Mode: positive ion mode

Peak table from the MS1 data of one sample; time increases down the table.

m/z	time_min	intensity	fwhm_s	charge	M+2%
137.045	1.78	1.1e4	5	-	-
275.073	1.78	8.0e3	4	-	-
169.045	1.78	5.2e3	55	-	-
293.072	1.78	5.1e3	3	1	-
250.080	1.78	4.5e3	8	-	-
920.273	1.79	4.8e3	3	2	-
216.086	1.79	2.4e3	4	-	-
350.657	1.80	2.8e3	2	2	-
275.987	1.80	2.6e3	5	-	-
230.038	1.80	2.3e3	2	-	-
362.086	1.81	1.1e4	2	1	-
258.130	1.82	3.7e3	12	-	-
322.047	1.82	2.9e3	3	2	-
325.920	1.82	2.3e3	12	-	-
294.045	1.82	2.2e3	2	-	-
272.933	1.83	4.9e3	8	-	-
436.255	1.83	4.4e3	3	1	-
385.225	1.83	2.9e3	2	2	-
605.136	1.83	2.6e3	3	1	-
297.107	1.83	2.4e3	3	-	-
239.966	1.83	4.6e3	3	-	-
236.986	1.83	2.9e3	6	-	-
271.916	1.83	2.7e3	11	-	-
282.907	1.83	2.6e3	5	-	-
255.945	1.84	1.2e4	24	-	-
167.011	1.84	9.5e3	50	-	-
262.163	1.84	4.4e3	3	-	-
174.053	1.84	3.2e3	3	-	-
246.206	1.84	3.1e3	2	-	-
192.065	1.85	1.2e4	3	1	-
209.091	1.85	6.9e3	3	-	-
146.058	1.85	5.7e3	3	-	-
298.043	1.85	4.0e3	5	-	-
200.995	1.85	2.9e3	77	-	-
494.210	1.85	2.5e3	2	1	-
299.154	1.86	2.6e3	2	-	-
668.030	1.87	9.6e3	2	-	-
334.518	1.87	5.7e3	2	-	-
278.071	1.87	5.6e3	2	-	-
397.011	1.87	4.3e3	3	-	-
